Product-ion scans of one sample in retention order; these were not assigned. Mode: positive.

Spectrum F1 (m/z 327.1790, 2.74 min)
strong (>30%): 327.1760
medium (5-30%): 325.1567 293.1013 286.0960 283.0836 272.1234 269.0888 268.1162 256.9773 242.0053 238.1090 235.0937 232.1349 232.0965 229.1289 227.9968 222.0753 217.0235 208.0968 204.0540 201.0854 189.0749 171.1032
weak (<5%): 292.0386 259.0655 217.1195 215.0707 202.0924 190.0909

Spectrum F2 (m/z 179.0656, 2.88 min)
strong (>30%): 179.0653
medium (5-30%): 177.0516

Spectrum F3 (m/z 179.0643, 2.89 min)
strong (>30%): 179.0642
medium (5-30%): 177.0523 163.0329

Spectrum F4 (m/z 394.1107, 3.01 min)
strong (>30%): 394.1086
medium (5-30%): 378.2579 375.2190 371.1314 362.2220 362.1474 360.2111 360.1831 359.1517 359.0894 345.1065 334.0845 317.0777 305.1399 297.0683 290.1731 272.1589 267.1217 265.0839 262.0649 261.0688 257.1846 257.0057 254.0971 239.1443 236.0455 227.1462 219.0722 211.0752 208.1307 202.1025 202.0473 199.0668 198.0713 197.1195 179.0303

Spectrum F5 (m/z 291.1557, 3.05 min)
strong (>30%): 289.1633
medium (5-30%): 291.1516 284.9731 279.1069 275.0869 273.1290 272.1680 260.1609 258.1187 256.1666 256.1324 246.0728 238.9156 237.1133 237.0451 232.0274 230.8324 230.1111 229.0067 228.1716 218.0905 213.0549 212.0829 211.0564 208.1103 205.0927 203.0757 196.0873 191.0765 191.0394 188.0643 183.0806 181.0886 177.0930 176.0104 171.0286

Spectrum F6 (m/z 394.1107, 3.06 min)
strong (>30%): 394.1103 334.0928
medium (5-30%): 377.0910 359.1087 335.2903 332.1954 323.0538 319.0711 319.0526 313.2669 310.0974 306.1750 301.1326 299.1046 297.0358 288.0795 287.0940 285.1753 275.2000 272.0540 261.0611 259.0771 249.1266 247.0711 237.1276 237.0441 233.1580 225.1468 205.1158 201.0865 197.0977 196.0336 187.0736 186.0480 183.1182 179.0322

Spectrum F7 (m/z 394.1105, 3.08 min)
strong (>30%): 394.1080 261.0572
medium (5-30%): 391.1757 362.0749 342.2060 334.0865 329.0310 314.1506 313.1751 313.1385 312.1571 277.1132 276.0709 274.0686 260.1444 256.0620 251.1008 246.1538 243.1696 243.0480 242.1236 242.0058 241.0511 239.1461 238.1372 226.1232 222.1221 217.0458 206.1548 198.0503 189.0560 189.0309 185.0498 182.0089 175.0715 164.9869

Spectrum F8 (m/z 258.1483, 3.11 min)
strong (>30%): 213.0895
medium (5-30%): 256.2624 214.0989 199.0680 198.0703 195.0818 187.0255 186.0997 185.0998 183.0755 177.0715 171.0804 170.0852 165.0640
weak (<5%): 239.1051 226.1172 219.0158 199.0960 181.0672

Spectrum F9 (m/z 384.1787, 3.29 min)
strong (>30%): 384.1792 340.1913
medium (5-30%): 353.1580 285.1440 271.1398 241.1217 231.1371 215.0850 199.1161 185.1327 183.1231
weak (<5%): 351.2392 338.1768 336.1730 324.1124 312.1872 311.1459 301.1876 273.1171 265.1548 257.1101 254.0809 252.1396 248.1333 243.1044 224.1489 223.0030 222.0751 216.0624 215.1452 197.1473 196.1117 192.1385 191.0631 187.1109 184.1023

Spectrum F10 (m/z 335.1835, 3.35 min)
strong (>30%): 317.1956 316.1897
medium (5-30%): 333.2126 320.1812 319.1152 318.2020 306.1274 300.2017 297.0705 287.1839 269.1989 262.1519 259.1677 257.0619 251.1306 238.1684 237.1361 235.1343 231.1355 227.1169 227.0181 225.1262 211.1152 211.0592 210.1303 209.1302 209.0944 208.0874 203.1464 202.0615 200.0786 199.1557 198.0552 197.1274 183.0789 168.0382

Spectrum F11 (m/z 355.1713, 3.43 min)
strong (>30%): 355.1715
medium (5-30%): 353.1930 353.1620 318.1855 317.1641 308.0034 301.1757 295.1467 293.0548 289.0994 275.1318 273.1794 265.0932 261.1783 257.0293 253.1074 247.1361 243.1368 241.1556 239.0967 236.0696 225.1606 224.1309 216.0679 215.1737 205.1554 205.0869 200.0840 194.1119 189.1262 189.0917 187.1122 185.0505 183.0971 179.0681 173.1040

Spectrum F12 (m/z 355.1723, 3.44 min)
strong (>30%): 355.1720
medium (5-30%): 353.1937 337.1375 335.1756 333.0610 303.2255 300.1545 289.2054 289.1441 259.1522 257.0030 250.0761 248.1072 248.0859 247.0724 244.1830 243.0817 241.0056 231.1416 229.0876 228.1490 227.1118 225.1670 223.1365 222.0882 220.0595 219.1375 217.1267 213.1360 211.0611 203.1065 202.1344 189.0832 185.1373 175.1498 167.0719

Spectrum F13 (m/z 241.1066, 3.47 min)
strong (>30%): 216.0761 198.0675 197.0941 182.0711 181.0648 172.0840
medium (5-30%): 218.0974 217.0762 215.0565 214.0990 211.1992 210.0362 208.1299 201.0846 200.0806 199.0706 196.0736 194.0720 192.0600 192.0274 189.0840 179.0870 178.0776 176.0628 175.0036 170.0714

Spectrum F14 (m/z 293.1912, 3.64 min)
strong (>30%): 291.1579 277.1424 257.1169 248.1138 230.1075 212.0954 193.1230
medium (5-30%): 291.2077 273.1837 261.1042 256.1091 255.0937 249.1482 249.0804 247.1637 246.1579 245.1519 243.1261 242.1376 233.0855 227.1434 225.0952 217.1241 216.1743 213.0092 202.1051 200.1540 198.0724 191.0478 187.1172 185.0988 181.1038 181.0468 175.0714 173.1325 172.0752

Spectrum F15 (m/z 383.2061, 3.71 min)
strong (>30%): 383.2015 381.2342 381.1634 347.1832 317.1758 301.1786 291.1610 289.1430 271.1336 265.1607 259.1779 245.1512 206.1107 205.1282 197.1377 187.1165 175.1135
medium (5-30%): 351.1770 329.1745 318.1978 318.1806 299.1573 273.1516 255.1712 237.1651 233.1178 227.1435 225.1302 217.0853 211.1066 205.0883 201.1340 181.1021 178.0589 175.0736 171.0843

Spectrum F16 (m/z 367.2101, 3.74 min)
strong (>30%): 367.2078 330.1767
medium (5-30%): 365.2068 365.1898 349.1949 348.1784 335.1784 331.1962 304.2148 301.1757 291.1628 285.1888 283.1721 273.1839 271.1714 271.1401 268.1785 267.1466 256.2521 255.1804 245.1544 241.1573 239.1466 232.1234 228.0945 227.1430 221.1522 213.1267 207.1015 201.1312 199.1515 199.1159 193.0798 189.1001 187.1119 185.1305

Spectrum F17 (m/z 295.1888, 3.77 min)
strong (>30%): 295.1869
medium (5-30%): 293.1311 275.0627 271.0937 264.1890 255.0578 247.1297 246.1268 239.1418 239.0316 237.1860 233.1318 230.0948 229.1186 223.1084 221.0536 218.1227 215.0888 214.0916 205.0900 204.1379 202.1600 201.1310 198.1375 198.0902 197.0755 194.1103 191.1086 189.1229 188.1136 188.0726 187.1115 181.0680 179.0411 177.0617 173.0973

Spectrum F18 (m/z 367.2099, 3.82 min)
strong (>30%): 367.2083 365.1885 303.1909 285.1839 283.1650 267.1747 245.1474 241.1575 227.1417 217.1614 209.1315 199.1476 197.1355
medium (5-30%): 347.1972 313.1721 305.1152 289.1436 287.1986 286.1837 273.1840 273.1512 269.1888 263.1602 259.1689 249.1604 243.1358 239.1775 225.1257 215.1461 213.1555 207.1002 201.1645 201.1311 185.0931 183.1165 177.1287

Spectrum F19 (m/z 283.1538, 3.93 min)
strong (>30%): 281.0940 235.0826 223.0868 219.1372
medium (5-30%): 281.1732 268.0526 266.1592 265.0436 243.1099 237.0553 236.0944 224.0907 220.1512 214.0362 203.1105 202.1293 199.1100 191.1782 191.1448 189.1230 188.0790 185.0973 183.1182 173.1340 172.0446
weak (<5%): 264.0880 254.1292 241.0531 238.0244 229.1190 213.0917 207.1395 204.0675 199.1311 192.1504 184.1132

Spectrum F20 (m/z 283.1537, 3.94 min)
strong (>30%): 281.0915 223.0872
medium (5-30%): 237.0985 236.0898 235.0847 224.0888 180.0791

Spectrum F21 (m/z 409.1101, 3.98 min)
strong (>30%): 409.1089
medium (5-30%): 407.2496 407.1967 389.2222 381.1245 365.1861 351.1759 349.1003 335.1793 321.1435 319.1521 311.1814 305.0612 293.1743 289.0674 271.1044 264.1314 262.0603 259.1644 251.1248 246.0886 243.0473 242.1179 241.1279 239.0581 238.1373 235.1046 233.1080 230.0997 221.1105 220.1140 217.1169 217.0795 213.0387 211.1106 199.0904

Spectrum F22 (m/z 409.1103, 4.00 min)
strong (>30%): 409.1104
medium (5-30%): 407.2398 407.1649 393.2351 390.1554 389.1964 375.2094 360.1740 356.1944 349.0946 347.1750 332.1950 317.1734 301.1435 299.0728 297.1437 296.1411 296.1089 289.2072 289.0657 287.2068 271.0554 270.1405 254.0358 243.0448 242.0559 237.1567 198.1334 196.1151
weak (<5%): 377.1931 351.2255 327.1532 265.1543 251.1329 209.1136 187.0963

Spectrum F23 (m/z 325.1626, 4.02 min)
strong (>30%): 215.1469 213.0916 213.0574 185.0979
medium (5-30%): 323.1907 323.1337 311.0957 296.1262 293.1335 292.1558 279.1597 263.1655 261.1082 245.1605 243.1744 243.1398 235.1434 233.1557 231.0991 229.1109 225.1335 225.0908 217.1593 216.1483 216.1183 216.0578 214.0960 202.1646 201.0003 191.1052 190.0829 185.1261 179.1077 173.1303 172.1988 169.1039

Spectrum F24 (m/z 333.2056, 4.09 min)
strong (>30%): 333.2036 314.1373 269.1958 251.1782 211.1471 201.1263 197.1320 185.1302
medium (5-30%): 315.1993 303.1217 272.2067 270.1855 269.1179 267.1403 254.1661 251.0913 244.1329 239.1790 233.1371 229.1662 225.1271 223.1128 217.1151 216.0914 215.1490 213.0929 211.1115 201.1575 199.1164 198.1003 195.0834 194.0725 189.1284 187.1633 187.1088 174.1361

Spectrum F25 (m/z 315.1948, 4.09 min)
strong (>30%): 315.1973 269.1891 269.1197 254.2093 251.1776 233.1540 227.1417 223.1109 215.1421 211.1483 211.1097 210.1336 210.1162 209.1330 199.1101 197.0956 195.1152 191.1058 187.1111 185.0970 183.1162
medium (5-30%): 300.1744 295.0680 279.1949 271.1739 255.1720 252.9960 237.1151 225.1271 222.0672 217.1217 216.1436 213.1303 211.1890 207.0519 187.0731

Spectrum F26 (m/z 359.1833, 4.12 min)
strong (>30%): 359.1815 314.1743 297.1496 283.1708 265.1579 251.1388 215.1445
medium (5-30%): 357.2383 326.1723 314.2084 311.0652 299.0662 296.1132 295.1510 279.1400 277.1477 271.0660 269.1535 259.1692 257.0449 253.0871 252.1539 248.1652 245.0885 239.1404 237.1263 233.1247 233.0717 221.0438 219.1241 211.0245 208.0962 207.1126 193.1010 183.0808 178.0779

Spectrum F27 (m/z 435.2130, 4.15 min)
strong (>30%): 354.1702 297.1490
medium (5-30%): 433.2514 433.2112 418.2213 401.2378 401.1744 400.1790 389.1914 384.1837 382.1605 373.1801 372.1805 358.2029 355.1778 354.2061 336.4026 326.1463 325.1423 313.1443 307.1366 299.1605 298.1533 295.1316 283.1705 281.1510 275.1579 273.1973 267.1704 253.1656 252.1546 251.1467 201.1266 195.1048 192.1785 171.1175

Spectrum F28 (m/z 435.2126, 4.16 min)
strong (>30%): 354.1711 297.1502
medium (5-30%): 433.2647 433.2219 419.1937 418.2194 401.1775 400.1668 379.2084 374.2310 372.1769 358.2014 356.1838 338.1706 335.1445 330.1803 329.1725 326.1724 313.1440 302.1787 298.1527 289.1884 289.1384 282.1537 281.1561 265.1590 261.1157 256.1293 255.1762 253.1666 231.0988 228.1151 226.1733 209.1012 193.1155 179.0844

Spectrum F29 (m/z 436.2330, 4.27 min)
strong (>30%): 434.1733 405.1457 404.2223 404.1642 400.2117 375.1451 357.1684 343.1290 341.1350 340.1885 335.1780 303.1902 299.0969 297.1517 295.1472 285.1530 277.1815 267.1710 267.1395 265.1665 263.1563 258.1885 257.1873 255.1715 243.1761 239.1793 239.1383 232.1796 231.1746 227.1781 218.0753 217.1020 203.0816 199.1139 195.1132 177.0519

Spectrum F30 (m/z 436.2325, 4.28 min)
strong (>30%): 434.2206 419.2383 417.1729 367.9906 348.2265 340.1936 317.1736 315.1783 311.1670 297.1511 283.1698 282.1419 277.1833 265.1368 257.0469 249.1412 231.1680 223.1481 213.1693 211.0888 189.0593 175.1550
medium (5-30%): 400.1684 386.0913 371.0717 336.1853 313.0985 277.1431 265.1096 259.9705 231.1328 227.1803 215.1071 199.1445 193.1928 175.1067

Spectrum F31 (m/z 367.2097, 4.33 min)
strong (>30%): 365.2143 351.2157 333.2071 319.1920 287.2037 285.1861 283.1671 271.1690 269.1887 267.1798 261.1834 257.1501 255.1711 243.1370 241.1548 227.1441 225.1597 213.0923 201.1611 183.1151
medium (5-30%): 305.2097 303.2023 301.1919 289.1793 257.1936 251.1843 243.1797 233.0349 231.1363 215.1392 209.1371 207.0717 199.1486 195.0680 185.1292 171.0828

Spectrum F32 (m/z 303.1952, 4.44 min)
strong (>30%): 303.1977 257.1894 239.1824 196.1242 181.1039
medium (5-30%): 286.1910 283.1706 283.1224 258.2179 258.1812 255.0999 252.0679 235.9997 230.1103 229.1920 227.1775 227.0999 217.1210 213.1642 213.1302 211.1515 210.1181 209.1272 207.1182 206.1120 205.1227 203.1444 201.1252 199.1423 191.1040 187.1110 185.1008 176.0767 175.1457 174.1356 170.1063

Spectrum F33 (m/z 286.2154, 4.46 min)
strong (>30%): 286.2163 229.1807 228.1750
medium (5-30%): 284.2900 271.1600 269.2094 267.1006 255.1080 245.2061 229.0510 227.1083 225.1236 224.0996 221.1390 217.1786 216.1777 204.1682 203.1647 203.0350 199.1542 198.1016 197.1302 193.1203 187.1441 187.0805 183.0414 182.1198 182.0453 181.1241 170.0912
weak (<5%): 244.1325 242.1933 236.1546 228.1139 196.0988 183.1185

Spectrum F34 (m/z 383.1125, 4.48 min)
strong (>30%): 381.2204 331.2000 301.1749 285.1847 283.1689 268.1723 261.0731 257.1886 245.1534 244.1402 237.1647 227.1423 209.1292 197.1361 183.1214
medium (5-30%): 364.1342 347.1859 321.1766 303.2009 287.1935 281.1563 273.1426 267.1734 263.1637 262.0799 249.1645 249.1254 233.1552 225.0927 221.0863 219.1414 217.0889 213.1260 191.1068 190.1274 185.1319

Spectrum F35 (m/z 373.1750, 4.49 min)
strong (>30%): 371.1860 358.1571 343.1876 317.0455 315.1249 312.1643 311.1683 309.0220 308.1123 303.1618 296.1796 293.1167 291.2329 275.1032 257.1679 256.9713 256.1846 241.0882 239.1403 232.0982 231.1450 229.1535 227.1790 226.0926 223.1475 213.1685 213.0869 211.1471 206.0484 199.0801 196.0878 191.0731 190.0805 187.0112 184.0879 183.1006

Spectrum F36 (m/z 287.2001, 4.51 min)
strong (>30%): 242.1055 241.0983 229.1351 229.0956 228.0926 227.0812 213.0697 200.0955 197.0858
medium (5-30%): 275.0901 256.0430 250.0839 244.1387 240.1022 237.0886 228.2061 228.1735 227.1376 216.1715 214.1127 213.1315 213.0978 209.0974 201.1356 201.0944 199.0920 196.9930 196.0953 193.0902 186.1273 186.1105 184.1160 184.0717 181.1021 179.1132 174.1526

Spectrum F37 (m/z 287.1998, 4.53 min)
strong (>30%): 257.1284 242.1047 229.1346 229.0954 228.0913 200.0943
medium (5-30%): 243.1050 241.0962 239.1210 230.1323 227.0790 214.1116 213.1030 213.0673 212.1067 211.1184 201.1044 199.0876 197.0800 196.1012 184.1122 183.0664 182.0275
weak (<5%): 267.0896 258.1419 257.0597 254.1977 204.1079 185.1111 182.0952 180.0939 168.0901 164.0616

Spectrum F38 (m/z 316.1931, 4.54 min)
strong (>30%): 316.1905 215.0704 189.0536
medium (5-30%): 271.1351 269.1936 257.1259 253.1567 253.1236 241.1181 236.2000 223.1497 216.0718 213.1287 211.1479 210.1326 201.0507 197.1356 194.1077 190.0591 189.0882 181.1014 175.0368
weak (<5%): 271.1604 269.1811 236.1620 214.1239 213.0929 211.1107 209.1373 189.1234

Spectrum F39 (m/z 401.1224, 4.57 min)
strong (>30%): 283.1706 281.1489 261.0769 256.1777
medium (5-30%): 374.2112 337.1839 325.2232 324.1421 321.1755 321.1224 317.2115 311.0311 309.1211 307.0705 291.1584 287.1635 284.1833 279.0869 275.1483 263.0857 262.0775 259.1439 257.1532 245.1189 242.0470 238.1319 237.1633 228.1341 227.0854 220.1161 211.1505 203.0885 194.0741 192.1094 189.0862 174.0897

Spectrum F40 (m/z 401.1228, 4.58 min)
strong (>30%): 371.1568 284.1743 283.1684 279.0865 268.1449 261.0737 245.0714 238.1675 235.1440 185.1336
medium (5-30%): 399.1739 385.1669 363.1537 337.1685 329.1768 319.1894 312.1940 296.2104 293.1751 288.2121 284.1124 275.1598 262.0841 257.1550 255.1322 247.0521 241.1598 241.1218 239.0733 237.0579 217.0593 209.1232 199.1490 197.0917 192.1002 175.0695

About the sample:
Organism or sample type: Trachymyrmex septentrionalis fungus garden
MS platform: maXis
Study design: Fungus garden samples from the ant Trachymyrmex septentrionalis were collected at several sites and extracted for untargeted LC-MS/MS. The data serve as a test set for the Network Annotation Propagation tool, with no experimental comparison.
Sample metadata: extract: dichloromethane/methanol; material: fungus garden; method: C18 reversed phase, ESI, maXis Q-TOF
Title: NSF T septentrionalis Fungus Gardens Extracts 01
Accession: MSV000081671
